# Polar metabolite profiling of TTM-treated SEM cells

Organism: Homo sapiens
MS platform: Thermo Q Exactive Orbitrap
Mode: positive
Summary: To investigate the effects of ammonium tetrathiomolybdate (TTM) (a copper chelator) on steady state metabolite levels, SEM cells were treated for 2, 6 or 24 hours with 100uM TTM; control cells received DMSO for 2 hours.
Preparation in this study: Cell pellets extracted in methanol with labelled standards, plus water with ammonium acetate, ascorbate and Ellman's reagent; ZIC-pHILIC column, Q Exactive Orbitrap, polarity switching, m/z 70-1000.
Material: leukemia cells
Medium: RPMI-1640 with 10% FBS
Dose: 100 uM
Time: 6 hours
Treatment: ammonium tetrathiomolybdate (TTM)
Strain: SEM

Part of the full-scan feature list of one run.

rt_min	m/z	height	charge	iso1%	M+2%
6.68	168.030	3.0e6	1	9	-
6.68	185.056	2.5e6	1	8	-
6.70	102.128	1.6e6	-	-	-
6.74	139.051	1.2e7	1	7	-
6.74	183.077	4.0e6	1	9	-
6.74	218.114	1.1e6	-	-	-
6.76	231.109	3.2e6	1	9	-
6.76	191.103	1.7e6	-	-	-
6.78	157.061	2.0e7	1	7	1
6.78	118.087	1.1e7	1	6	-
6.78	139.123	4.0e6	-	-	-
6.78	292.115	2.4e6	1	11	-
6.78	161.093	1.2e6	-	-	-
6.78	461.360	1.1e6	1	30	-
6.80	140.035	1.8e6	-	-	-
6.83	132.066	4.9e6	-	-	-
6.83	150.077	4.6e6	-	-	-
6.85	124.100	4.3e6	-	-	-
6.85	215.103	1.9e6	-	-	-
6.87	77.091	1.1e6	-	-	-
6.91	222.098	2.2e7	1	8	1
6.91	129.066	4.3e6	-	-	-
6.91	246.098	2.6e6	1	11	-
6.91	202.119	1.5e6	-	-	-
6.93	244.080	2.3e6	1	10	-
6.93	278.124	1.9e6	1	11	-
6.99	213.088	1.0e7	-	-	-
7.01	122.085	1.6e7	-	-	-
7.03	116.071	2.2e8	1	0	-
7.05	169.098	2.2e6	1	12	-
7.05	214.091	1.7e6	-	-	-
7.08	116.071	2.6e8	1	0	-
7.08	122.085	2.4e7	-	-	-
7.08	117.074	1.5e7	1	3	-
7.08	70.065	5.7e6	1	7	-
7.08	158.154	3.8e6	-	-	-
7.08	241.155	1.2e6	-	-	-
7.12	116.075	1.9e6	-	-	-
7.14	116.074	1.4e6	-	-	-
7.16	288.120	3.2e6	1	12	-
7.20	173.056	1.9e7	1	7	-
7.26	230.078	4.6e6	1	10	-
7.28	247.093	8.5e6	1	11	-
7.28	186.088	1.5e6	1	8	-
7.32	206.103	1.5e6	1	9	-
7.33	102.055	6.2e6	-	-	-
7.33	290.088	2.9e6	1	12	-
7.35	174.085	2.3e6	-	-	-
7.35	136.076	2.1e6	-	-	-
7.37	192.109	1.0e7	-	-	-
7.37	187.072	9.9e6	1	8	-
7.37	182.082	8.6e6	1	10	-
7.37	145.100	2.3e6	-	-	-
7.37	165.055	2.2e6	1	9	-
7.37	371.124	2.1e6	1	12	-
7.39	169.061	2.2e6	1	9	-
7.39	257.077	1.8e6	1	13	-
7.41	217.083	1.6e7	1	8	1
7.43	150.077	4.7e6	1	7	-
7.43	337.153	1.1e6	1	12	-
7.49	189.088	6.3e7	1	8	1
7.49	171.077	1.1e7	1	8	-
7.49	294.083	1.9e6	1	12	-
7.51	153.066	4.1e6	1	8	-
7.51	233.114	1.9e6	1	10	-
7.51	191.103	1.1e6	-	-	-
7.56	227.103	1.6e6	1	14	-
7.58	162.113	2.5e7	1	7	-
7.58	225.088	1.3e6	-	-	-
7.60	255.098	1.5e6	-	-	-
7.64	146.118	1.5e7	1	9	-
7.64	274.104	1.2e7	1	11	-
7.64	230.114	2.1e6	1	9	-
7.64	236.077	1.4e6	-	-	-
7.66	201.088	8.9e6	1	9	-
7.66	204.087	5.3e6	-	-	-
7.66	229.082	4.8e6	1	9	-
7.66	246.109	2.1e6	1	12	-
7.72	316.103	3.9e6	1	15	-
7.80	249.109	5.8e6	1	10	-
7.80	175.108	1.6e6	-	-	-
7.81	243.098	1.3e7	1	12	-
7.81	261.109	3.1e6	1	12	-
7.81	199.108	2.1e6	1	10	-
7.81	224.077	1.6e6	-	-	-
7.81	422.033	1.3e6	-	-	-
7.91	144.983	2.6e6	-	-	-
7.91	113.108	2.1e6	-	-	-
7.91	146.981	1.1e6	-	-	-
7.93	166.054	2.6e7	1	5	-
7.93	225.049	5.0e6	1	7	-
7.95	203.075	1.3e6	-	-	-
7.97	172.068	5.4e6	-	-	-
7.97	139.051	5.1e6	-	-	-
7.97	149.027	2.8e6	-	-	-
7.97	88.112	1.5e6	-	-	-
7.97	185.064	1.2e6	-	-	-
7.99	155.046	1.4e7	1	8	-
7.99	121.040	5.9e6	1	9	-
7.99	149.035	2.0e6	-	-	-
